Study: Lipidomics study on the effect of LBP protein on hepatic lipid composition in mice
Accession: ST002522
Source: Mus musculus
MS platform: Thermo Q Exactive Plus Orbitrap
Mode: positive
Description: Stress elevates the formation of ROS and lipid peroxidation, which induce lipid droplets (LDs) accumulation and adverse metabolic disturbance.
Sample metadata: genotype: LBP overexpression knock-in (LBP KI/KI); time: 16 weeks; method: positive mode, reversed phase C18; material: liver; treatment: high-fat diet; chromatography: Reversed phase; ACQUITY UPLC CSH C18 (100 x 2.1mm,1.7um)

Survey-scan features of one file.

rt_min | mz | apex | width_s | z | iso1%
15.43 | 1449.9851 | 2.2e6 | 5 | 1 | 93
15.43 | 1493.9465 | 1.0e6 | 8 | 1 | 92
15.43 | 966.7587 | 8.3e5 | 5 | 1 | 63
15.43 | 814.6960 | 7.0e5 | 8 | 1 | 55
15.43 | 1515.9302 | 4.6e5 | 7 | 1 | 98
15.43 | 365.1070 | 4.5e5 | 70 | 1 | 18
15.43 | 819.6509 | 3.6e5 | 22 | 1 | 44
15.43 | 908.7954 | 3.4e5 | 11 | 1 | 80
15.43 | 864.7118 | 2.8e5 | 10 | 1 | 62
15.43 | 1487.9352 | 2.4e5 | 7 | 1 | 93
15.43 | 935.8115 | 2.1e5 | 7 | - | -
15.43 | 1503.9058 | 1.9e5 | 5 | - | -
15.43 | 1509.9187 | 1.5e5 | 7 | 1 | 109
15.43 | 972.7961 | 1.4e5 | 7 | - | -
15.43 | 708.5157 | 1.4e5 | 20 | - | -
15.43 | 367.2486 | 9.5e4 | 18 | - | -
15.43 | 263.2019 | 9.4e4 | 209 | - | -
15.43 | 626.5391 | 7.7e4 | 13 | - | -
15.46 | 869.7448 | 3.0e5 | 10 | 1 | 40
15.46 | 912.7681 | 2.6e5 | 10 | - | -
15.46 | 301.5440 | 1.3e5 | 7 | - | -
15.46 | 713.6522 | 8.5e4 | 8 | - | -
15.48 | 840.7114 | 1.4e6 | 22 | 1 | 61
15.48 | 938.7842 | 1.1e6 | 5 | 1 | 76
15.48 | 992.7754 | 5.3e5 | 8 | 1 | 79
15.48 | 738.6640 | 4.5e5 | 8 | 1 | 51
15.48 | 966.8133 | 4.2e5 | 10 | 1 | 71
15.48 | 997.7311 | 3.6e5 | 7 | 1 | 66
15.48 | 743.6191 | 2.6e5 | 5 | - | -
15.48 | 692.6009 | 2.2e5 | 5 | - | -
15.48 | 1020.8044 | 1.7e5 | 7 | - | -
15.48 | 634.5441 | 1.0e5 | 8 | - | -
15.50 | 845.6666 | 8.9e5 | 20 | 1 | 57
15.50 | 861.6401 | 2.6e5 | 18 | 1 | 65
15.50 | 666.5858 | 2.5e5 | 6 | - | -
15.50 | 808.7062 | 1.4e5 | 6 | - | -
15.53 | 1493.0273 | 2.1e6 | 7 | 1 | 95
15.53 | 625.5224 | 9.7e5 | 7 | 1 | 45
15.53 | 1497.9810 | 8.4e5 | 7 | 1 | 93
15.53 | 764.6799 | 8.2e5 | 8 | 1 | 48
15.53 | 1476.0003 | 5.3e5 | 7 | 1 | 102
15.53 | 769.6350 | 5.0e5 | 8 | 1 | 53
15.53 | 1519.9607 | 3.6e5 | 10 | 1 | 79
15.53 | 1542.9513 | 2.0e5 | 6 | - | -
15.53 | 1517.0290 | 2.0e5 | 7 | - | -
15.53 | 944.8285 | 1.1e5 | 10 | - | -
15.53 | 235.1703 | 9.9e4 | 19 | - | -
15.55 | 790.6954 | 7.6e5 | 20 | 1 | 64
15.55 | 887.6568 | 3.3e5 | 20 | 1 | 68
15.55 | 834.7220 | 1.4e5 | 10 | - | -
15.55 | 584.4758 | 9.9e4 | 29 | - | -
15.57 | 871.6828 | 1.4e6 | 21 | 1 | 56
15.57 | 966.7592 | 6.0e5 | 6 | - | -
15.57 | 795.6510 | 5.5e5 | 14 | 1 | 47
15.57 | 971.7144 | 4.4e5 | 7 | 1 | 68
15.57 | 751.5655 | 1.6e5 | 65 | - | -
15.57 | 712.6482 | 1.5e5 | 18 | - | -
15.57 | 811.6246 | 1.3e5 | 11 | - | -
15.57 | 249.2224 | 1.1e5 | 54 | - | -
15.57 | 883.7779 | 9.9e4 | 35 | - | -
15.57 | 202.1082 | 9.7e4 | 15 | - | -
15.57 | 355.2496 | 9.4e4 | 91 | - | -
15.57 | 297.1707 | 8.8e4 | 14 | - | -
15.57 | 292.2281 | 8.5e4 | 34 | - | -
15.60 | 1170.3469 | 1.4e6 | 7 | 1 | 101
15.60 | 916.7433 | 1.3e6 | 17 | 1 | 54
15.60 | 282.5756 | 1.2e6 | 6 | - | -
15.60 | 282.3261 | 1.2e6 | 6 | - | -
15.60 | 282.0760 | 1.1e6 | 6 | - | -
15.60 | 921.6988 | 9.1e5 | 8 | 1 | 73
15.60 | 282.8255 | 8.3e5 | 6 | - | -
15.60 | 282.5855 | 6.0e5 | 6 | - | -
15.60 | 869.7272 | 3.4e5 | 7 | 1 | 63
15.60 | 937.6735 | 2.6e5 | 18 | 1 | 79
15.60 | 295.9579 | 2.5e5 | 179 | - | -
15.60 | 296.2315 | 2.3e5 | 124 | - | -
15.60 | 283.2642 | 1.9e5 | 39 | - | -
15.60 | 285.2434 | 1.9e5 | 59 | - | -
15.60 | 399.3275 | 1.5e5 | 70 | - | -
15.60 | 267.2330 | 1.5e5 | 72 | - | -
15.60 | 394.3542 | 1.3e5 | 32 | - | -
15.60 | 872.7378 | 1.3e5 | 6 | - | -
15.60 | 440.8710 | 1.3e5 | 10 | - | -
15.60 | 854.8113 | 1.1e5 | 31 | - | -
15.60 | 385.2961 | 1.0e5 | 66 | - | -
15.60 | 298.2752 | 9.2e4 | 29 | - | -
15.60 | 885.7887 | 9.0e4 | 28 | - | -
15.60 | 225.1858 | 8.4e4 | 10 | - | -
15.62 | 890.7273 | 1.2e6 | 6 | 1 | 63
15.62 | 895.6825 | 9.5e5 | 6 | 1 | 78
15.62 | 1169.3472 | 9.3e5 | 7 | - | -
15.62 | 1519.0404 | 2.5e5 | 7 | - | -
15.62 | 380.2155 | 2.2e5 | 13 | - | -
15.62 | 516.4281 | 2.0e5 | 62 | - | -
15.62 | 911.6584 | 2.0e5 | 8 | - | -
15.62 | 241.1444 | 1.5e5 | 78 | - | -
15.62 | 502.3763 | 1.4e5 | 46 | - | -
15.62 | 341.2702 | 1.4e5 | 141 | - | -
15.62 | 265.0046 | 1.4e5 | 26 | - | -
15.62 | 294.8669 | 1.1e5 | 10 | - | -
15.62 | 207.1389 | 1.1e5 | 45 | - | -
15.62 | 237.0840 | 1.1e5 | 29 | - | -
15.64 | 614.4869 | 1.5e5 | 32 | - | -
15.67 | 837.6401 | 2.2e5 | 10 | - | -
15.69 | 973.7300 | 1.5e6 | 7 | 1 | 67
15.69 | 990.7073 | 3.7e5 | 4 | - | -
15.71 | 968.7744 | 2.2e6 | 10 | 1 | 70
15.71 | 911.7139 | 5.2e5 | 6 | 1 | 53
15.71 | 932.8108 | 4.9e5 | 6 | - | -
15.71 | 974.8780 | 4.2e5 | 7 | 1 | 67
15.71 | 931.8113 | 3.8e5 | 6 | - | -
15.71 | 864.7682 | 3.2e5 | 16 | 1 | 61
15.71 | 886.7934 | 1.3e5 | 21 | - | -
15.71 | 540.4494 | 1.2e5 | 38 | - | -
15.74 | 890.7839 | 2.3e6 | 7 | 1 | 65
15.74 | 866.7274 | 2.1e6 | 31 | 1 | 58
15.74 | 918.8110 | 1.1e6 | 6 | 1 | 54
15.74 | 1443.0111 | 7.3e5 | 9 | 1 | 91
15.74 | 960.8629 | 4.6e5 | 6 | 1 | 74
15.74 | 1447.9679 | 3.3e5 | 9 | 1 | 80
15.74 | 1425.9827 | 2.5e5 | 6 | 1 | 62
15.74 | 860.7364 | 1.6e5 | 11 | 1 | 77
15.74 | 943.8146 | 1.5e5 | 13 | - | -
15.74 | 211.1339 | 1.5e5 | 308 | - | -
15.74 | 986.8778 | 1.4e5 | 9 | - | -
15.74 | 900.8045 | 1.1e5 | 11 | - | -
15.74 | 325.2021 | 9.9e4 | 38 | - | -
15.74 | 436.3438 | 8.0e4 | 7 | - | -
15.76 | 1452.0000 | 2.0e6 | 7 | 1 | 95
15.76 | 947.7138 | 1.7e6 | 11 | 1 | 63
15.76 | 1495.9599 | 9.7e5 | 7 | 1 | 84
15.76 | 916.7989 | 9.3e5 | 9 | 1 | 87
15.76 | 913.6720 | 8.0e5 | 18 | 1 | 52
15.76 | 944.8288 | 4.2e5 | 7 | 1 | 47
15.76 | 1517.9460 | 3.6e5 | 8 | 1 | 109
15.76 | 963.6877 | 3.3e5 | 13 | 1 | 58
15.76 | 962.8223 | 2.8e5 | 11 | 1 | 83
15.76 | 874.7859 | 1.7e5 | 10 | - | -
15.76 | 933.7702 | 1.4e5 | 13 | - | -
15.76 | 255.1603 | 1.4e5 | 164 | - | -
15.76 | 574.4937 | 1.2e5 | 11 | - | -
15.76 | 855.7354 | 1.2e5 | 21 | - | -
15.76 | 877.8068 | 1.2e5 | 11 | - | -
15.76 | 367.2494 | 1.1e5 | 7 | - | -
15.76 | 279.1967 | 1.1e5 | 72 | - | -
15.76 | 573.9025 | 1.0e5 | 11 | - | -
15.76 | 397.3115 | 9.5e4 | 9 | - | -
15.76 | 228.1968 | 9.4e4 | 13 | - | -
15.76 | 235.1700 | 9.2e4 | 11 | - | -
15.76 | 283.2837 | 9.2e4 | 59 | - | -
15.76 | 278.2207 | 8.8e4 | 9 | - | -
15.76 | 283.1762 | 8.2e4 | 21 | - | -
15.79 | 1490.9542 | 1.4e5 | 6 | - | -
15.81 | 914.7800 | 3.3e5 | 7 | 1 | 42
15.81 | 369.3530 | 1.8e5 | 14 | - | -
15.81 | 882.7550 | 1.6e5 | 11 | - | -
15.81 | 241.1810 | 1.6e5 | 322 | - | -
15.81 | 307.1916 | 1.3e5 | 322 | - | -
15.81 | 327.2179 | 1.2e5 | 59 | - | -
15.81 | 312.2262 | 9.6e4 | 15 | - | -
15.81 | 209.1181 | 9.6e4 | 11 | - | -
15.83 | 939.6876 | 1.7e6 | 14 | 1 | 66
15.83 | 1495.0427 | 1.6e6 | 8 | 1 | 91
15.83 | 938.8241 | 7.7e5 | 18 | 1 | 60
15.83 | 1002.8539 | 7.1e5 | 12 | 1 | 56
15.83 | 988.8390 | 6.7e5 | 7 | 1 | 71
15.83 | 886.7511 | 6.6e5 | 7 | 1 | 63
15.83 | 1499.9964 | 5.5e5 | 10 | 1 | 92
15.83 | 625.5221 | 4.4e5 | 9 | - | -
15.83 | 1479.0196 | 3.3e5 | 10 | 1 | 42
15.83 | 627.5387 | 3.3e5 | 10 | - | -
15.83 | 960.7892 | 3.2e5 | 11 | - | -
15.83 | 975.8198 | 2.5e5 | 8 | - | -
15.83 | 959.7853 | 2.2e5 | 8 | - | -
15.83 | 910.7677 | 2.2e5 | 8 | - | -
15.83 | 229.6861 | 2.2e5 | 14 | - | -
15.83 | 912.7673 | 2.2e5 | 8 | - | -
15.83 | 1521.9751 | 2.0e5 | 6 | 1 | 125
15.83 | 1774.4212 | 1.4e5 | 9 | - | -
15.83 | 221.1544 | 1.3e5 | 15 | - | -
15.85 | 1014.8541 | 2.4e5 | 8 | - | -
15.85 | 942.8122 | 1.6e5 | 18 | - | -
15.85 | 255.1236 | 1.1e5 | 9 | - | -
15.88 | 965.7036 | 8.5e5 | 11 | 1 | 81
15.88 | 835.6821 | 2.2e5 | 11 | - | -
15.90 | 821.6669 | 1.3e6 | 8 | 1 | 67
15.90 | 830.7269 | 5.9e5 | 22 | 1 | 55
15.90 | 1028.8681 | 2.7e5 | 9 | 1 | 89
15.90 | 600.5218 | 2.1e5 | 11 | - | -
15.90 | 345.8988 | 1.2e5 | 5 | - | -
15.90 | 1017.7207 | 1.2e5 | 8 | - | -
15.92 | 994.7904 | 1.9e6 | 5 | 1 | 98
15.92 | 989.7035 | 1.7e6 | 5 | 1 | 70
15.92 | 1244.3655 | 1.3e6 | 7 | 1 | 110
15.92 | 301.0802 | 1.2e6 | 5 | - | -
15.92 | 300.8307 | 1.1e6 | 5 | - | -
15.92 | 999.7459 | 1.0e6 | 5 | 1 | 66
15.92 | 300.5805 | 9.3e5 | 5 | - | -
15.92 | 301.3301 | 7.6e5 | 5 | - | -
15.92 | 1022.8200 | 4.4e5 | 5 | 1 | 61
15.92 | 1052.8694 | 3.7e5 | 5 | - | -
15.92 | 284.2959 | 2.4e5 | 78 | - | -
15.92 | 938.7793 | 1.9e5 | 11 | - | -
15.92 | 838.6446 | 1.6e5 | 21 | - | -
15.92 | 262.0515 | 1.5e5 | 11 | - | -
15.92 | 243.1603 | 1.4e5 | 228 | - | -
15.92 | 344.2292 | 1.4e5 | 36 | - | -
15.92 | 343.1553 | 1.4e5 | 23 | - | -
15.92 | 295.2643 | 1.4e5 | 47 | - | -
15.92 | 572.4909 | 1.1e5 | 40 | - | -
15.92 | 221.1181 | 1.1e5 | 36 | - | -
15.94 | 889.6715 | 1.7e6 | 16 | 1 | 60
15.94 | 1243.3662 | 9.3e5 | 7 | - | -
15.94 | 550.5946 | 7.8e5 | 5 | - | -
15.94 | 854.7265 | 2.2e5 | 19 | - | -
15.94 | 298.2470 | 2.2e5 | 104 | - | -
15.94 | 474.3809 | 2.0e5 | 41 | - | -
15.94 | 217.4333 | 2.0e5 | 15 | - | -
15.94 | 879.8240 | 1.9e5 | 22 | - | -
15.94 | 341.2338 | 1.9e5 | 268 | - | -
15.94 | 210.1344 | 1.9e5 | 23 | - | -
15.94 | 328.2587 | 1.8e5 | 332 | - | -
15.94 | 229.9370 | 1.6e5 | 11 | - | -
15.94 | 217.4393 | 1.6e5 | 12 | - | -
15.94 | 239.2258 | 1.5e5 | 32 | - | -
15.94 | 218.4215 | 1.5e5 | 11 | - | -
15.97 | 898.7789 | 1.1e6 | 20 | 1 | 26
15.97 | 952.8362 | 7.7e5 | 19 | 1 | 63
15.97 | 880.7427 | 6.3e5 | 12 | 1 | 57
15.97 | 217.1822 | 3.5e5 | 15 | - | -
15.97 | 885.6969 | 2.9e5 | 12 | - | -
15.97 | 1724.4017 | 2.6e5 | 8 | 1 | 98
15.99 | 766.6952 | 2.2e6 | 7 | 1 | 52
15.99 | 863.6559 | 1.2e6 | 7 | 1 | 56
15.99 | 926.8174 | 5.9e5 | 7 | - | -
15.99 | 740.6793 | 3.8e5 | 8 | - | -
15.99 | 269.2485 | 2.3e5 | 47 | - | -
15.99 | 1750.4174 | 1.9e5 | 14 | 1 | 128
15.99 | 954.7503 | 1.8e5 | 14 | - | -
15.99 | 217.1886 | 1.6e5 | 15 | - | -
15.99 | 307.1915 | 1.5e5 | 7 | - | -
15.99 | 338.3430 | 1.4e5 | 74 | - | -
15.99 | 344.2807 | 1.1e5 | 8 | - | -
16.01 | 906.7581 | 2.0e6 | 7 | 1 | 64
16.01 | 911.7140 | 5.7e5 | 7 | - | -
16.01 | 861.6981 | 4.9e5 | 14 | 1 | 57
16.01 | 804.7109 | 3.2e5 | 11 | 1 | 43
16.01 | 836.7372 | 3.1e5 | 5 | - | -
16.01 | 929.7371 | 2.1e5 | 12 | - | -
16.01 | 392.2893 | 1.9e5 | 52 | - | -
16.01 | 957.6721 | 1.8e5 | 7 | - | -
16.01 | 851.7920 | 1.7e5 | 32 | - | -
16.01 | 317.1460 | 1.6e5 | 47 | - | -
16.01 | 350.2554 | 1.6e5 | 12 | - | -
16.01 | 532.4226 | 1.3e5 | 15 | - | -
16.03 | 856.7421 | 1.6e6 | 18 | 1 | 54
16.03 | 718.8197 | 1.1e6 | 5 | 1 | 55
16.03 | 932.7740 | 9.7e5 | 9 | 1 | 63
16.03 | 876.8037 | 4.1e5 | 9 | 1 | 65
16.03 | 293.2123 | 4.1e5 | 355 | - | -
16.03 | 283.2278 | 2.3e5 | 97 | - | -
16.03 | 1427.9978 | 1.9e5 | 5 | - | -
16.03 | 771.6148 | 1.5e5 | 8 | - | -
16.03 | 892.6729 | 1.5e5 | 12 | - | -
16.03 | 257.1395 | 1.5e5 | 136 | - | -
16.03 | 452.3966 | 1.4e5 | 61 | - | -
16.06 | 839.6569 | 1.3e6 | 5 | 1 | 51
16.06 | 1475.9953 | 1.3e6 | 7 | 1 | 96
16.06 | 1454.0154 | 8.9e5 | 7 | 1 | 94
16.06 | 1445.0269 | 6.7e5 | 7 | 1 | 89
16.06 | 204.6784 | 4.8e5 | 6 | - | -
16.06 | 1498.9799 | 3.9e5 | 5 | - | -
16.06 | 1700.4053 | 3.6e5 | 7 | 1 | 141
16.06 | 878.8202 | 3.5e5 | 16 | - | -
16.06 | 962.8164 | 3.2e5 | 8 | - | -
16.06 | 204.6843 | 3.1e5 | 6 | - | -
16.06 | 1006.8724 | 2.8e5 | 5 | - | -
16.06 | 204.9292 | 2.6e5 | 5 | - | -
16.06 | 1449.9833 | 2.4e5 | 7 | - | -
16.06 | 825.7776 | 2.4e5 | 30 | - | -
16.06 | 299.2228 | 2.3e5 | 40 | - | -
16.06 | 546.4026 | 2.2e5 | 69 | - | -
16.06 | 519.4106 | 2.0e5 | 30 | - | -
16.08 | 892.7989 | 2.5e6 | 7 | 1 | 60
16.08 | 902.8194 | 1.4e6 | 8 | 1 | 53
16.08 | 888.8064 | 1.3e6 | 7 | 1 | 69
16.08 | 1726.4204 | 8.0e5 | 6 | 1 | 110
16.08 | 1650.3880 | 6.2e5 | 5 | - | -
16.08 | 866.7821 | 4.4e5 | 8 | 1 | 54
16.08 | 925.7932 | 4.3e5 | 20 | - | -
16.08 | 993.7204 | 2.8e5 | 11 | - | -
16.08 | 285.2072 | 2.5e5 | 151 | - | -
16.08 | 399.3269 | 1.9e5 | 8 | - | -
16.08 | 241.2170 | 1.8e5 | 5 | - | -
16.08 | 280.2645 | 1.8e5 | 28 | - | -
16.08 | 243.0205 | 1.7e5 | 101 | - | -
16.08 | 245.2273 | 1.6e5 | 16 | - | -
16.08 | 229.1084 | 1.3e5 | 50 | - | -
16.10 | 998.8193 | 2.6e6 | 6 | 1 | 63
16.10 | 211.1821 | 1.7e6 | 9 | 2 | 19
16.10 | 965.7027 | 1.6e6 | 5 | 1 | 59
16.10 | 918.8152 | 1.5e6 | 6 | 1 | 56
16.10 | 965.8412 | 1.3e6 | 10 | - | -
16.10 | 694.6164 | 1.2e6 | 6 | 1 | 55
16.10 | 211.4331 | 1.0e6 | 10 | - | -
16.10 | 211.1886 | 1.0e6 | 9 | - | -
16.10 | 1676.4040 | 1.0e6 | 6 | 1 | 111
16.10 | 1497.0570 | 7.8e5 | 6 | 1 | 72
16.10 | 211.4392 | 6.2e5 | 10 | - | -
16.10 | 1015.8583 | 6.1e5 | 7 | - | -
16.10 | 547.4741 | 6.1e5 | 9 | - | -
16.10 | 1776.4347 | 4.8e5 | 4 | 1 | 135
16.10 | 887.7918 | 4.3e5 | 6 | - | -
16.10 | 907.6572 | 3.7e5 | 8 | - | -
16.10 | 438.3808 | 3.6e5 | 15 | - | -
16.10 | 227.1289 | 3.3e5 | 200 | - | -
16.10 | 1480.0270 | 2.6e5 | 6 | - | -
16.10 | 629.5570 | 2.3e5 | 28 | - | -
16.12 | 573.4901 | 1.5e6 | 9 | 1 | 46
16.12 | 212.4213 | 3.2e5 | 6 | - | -
16.12 | 212.4269 | 2.6e5 | 5 | - | -
16.12 | 242.1216 | 2.4e5 | 8 | - | -
16.12 | 212.6725 | 2.0e5 | 6 | - | -
16.12 | 432.2819 | 1.9e5 | 9 | - | -
16.14 | 1702.4185 | 1.6e6 | 6 | 1 | 125
16.14 | 599.5067 | 8.2e5 | 15 | - | -
16.14 | 827.7164 | 5.0e5 | 6 | - | -
16.14 | 243.1238 | 1.9e5 | 51 | - | -
16.16 | 1728.4361 | 2.2e6 | 7 | 1 | 115
16.16 | 217.9369 | 1.7e6 | 16 | - | -
16.16 | 956.8580 | 1.5e6 | 15 | - | -
16.16 | 870.6782 | 1.1e6 | 12 | - | -
16.16 | 217.1082 | 5.1e5 | 153 | - | -
16.16 | 218.9255 | 5.1e5 | 15 | - | -
16.16 | 887.7136 | 4.8e5 | 24 | - | -
16.16 | 280.0978 | 2.9e5 | 23 | - | -
16.18 | 870.8579 | 1.7e6 | 5 | 1 | 57
16.18 | 1318.3844 | 1.6e6 | 5 | 1 | 84
16.18 | 964.8355 | 1.3e6 | 7 | - | -
16.18 | 1752.4359 | 1.2e6 | 9 | 1 | 104
16.18 | 223.6860 | 1.1e6 | 11 | - | -
16.18 | 282.2803 | 6.0e5 | 97 | - | -
16.18 | 314.2698 | 3.4e5 | 94 | - | -
16.18 | 219.1762 | 3.4e5 | 15 | - | -
16.20 | 996.8062 | 2.6e6 | 6 | 1 | 70
16.20 | 978.8517 | 1.7e6 | 19 | 1 | 83
16.20 | 853.7308 | 1.1e6 | 13 | 1 | 64
16.20 | 1321.3810 | 1.0e6 | 5 | - | -
16.20 | 223.9370 | 7.7e5 | 11 | - | -
16.20 | 223.6928 | 6.0e5 | 15 | - | -
16.20 | 229.1445 | 5.8e5 | 15 | - | -
16.20 | 888.7203 | 4.7e5 | 7 | - | -
16.20 | 218.9309 | 3.7e5 | 11 | - | -
16.20 | 482.4073 | 3.6e5 | 22 | - | -
16.20 | 257.1758 | 2.9e5 | 15 | - | -
16.22 | 888.7677 | 2.3e6 | 6 | - | -
16.22 | 245.1394 | 6.4e5 | 13 | - | -
16.22 | 612.5592 | 5.9e5 | 49 | - | -
16.22 | 271.2278 | 5.3e5 | 38 | - | -
16.22 | 764.5778 | 4.9e5 | 64 | - | -
16.22 | 280.2362 | 3.3e5 | 15 | - | -
16.24 | 1016.8690 | 2.2e6 | 5 | 1 | 49
16.24 | 806.7265 | 2.2e6 | 6 | 1 | 48
16.24 | 230.1972 | 2.1e6 | 6 | - | -
16.24 | 1030.8855 | 1.9e6 | 5 | 1 | 68
16.24 | 1778.4504 | 1.7e6 | 8 | 1 | 120
16.24 | 236.6938 | 1.5e6 | 5 | - | -
16.24 | 230.4479 | 1.3e6 | 6 | - | -
16.24 | 962.8159 | 1.3e6 | 7 | - | -
16.24 | 963.8224 | 1.2e6 | 4 | - | -
16.24 | 967.7181 | 1.1e6 | 9 | 1 | 79
16.24 | 236.9447 | 9.8e5 | 5 | - | -
16.24 | 930.8395 | 9.0e5 | 13 | - | -
16.24 | 961.8034 | 8.8e5 | 7 | - | -
16.24 | 228.1060 | 7.1e5 | 25 | - | -
16.24 | 267.1965 | 6.7e5 | 31 | - | -
16.24 | 236.7010 | 6.5e5 | 5 | - | -
16.24 | 597.4911 | 5.5e5 | 9 | - | -
16.24 | 663.4569 | 5.4e5 | 45 | - | -
16.24 | 231.4292 | 5.2e5 | 7 | - | -
16.24 | 279.1602 | 5.2e5 | 23 | - | -
16.24 | 255.2329 | 5.1e5 | 17 | - | -
16.24 | 281.2487 | 3.7e5 | 93 | - | -
16.24 | 488.3966 | 3.5e5 | 31 | - | -
16.26 | 217.6929 | 1.6e6 | 12 | 2 | 29
16.26 | 217.9436 | 1.0e6 | 13 | - | -
16.26 | 300.1457 | 8.5e5 | 30 | - | -
16.28 | 927.8189 | 1.4e6 | 15 | - | -
16.28 | 837.6978 | 1.2e6 | 5 | - | -
16.28 | 824.7733 | 5.5e5 | 24 | - | -
16.28 | 309.2072 | 4.3e5 | 66 | - | -
16.30 | 852.8046 | 6.4e5 | 45 | - | -
16.30 | 263.2382 | 5.0e5 | 17 | - | -
16.30 | 628.5549 | 3.9e5 | 342 | - | -
16.34 | 913.8084 | 1.2e6 | 7 | - | -
16.36 | 1755.4562 | 1.9e6 | 7 | - | -
16.36 | 969.7194 | 8.1e5 | 17 | 1 | 92
16.36 | 299.2592 | 5.4e5 | 56 | - | -
16.38 | 938.8189 | 1.8e6 | 8 | 1 | 55
16.38 | 1780.4639 | 1.8e6 | 13 | 1 | 125
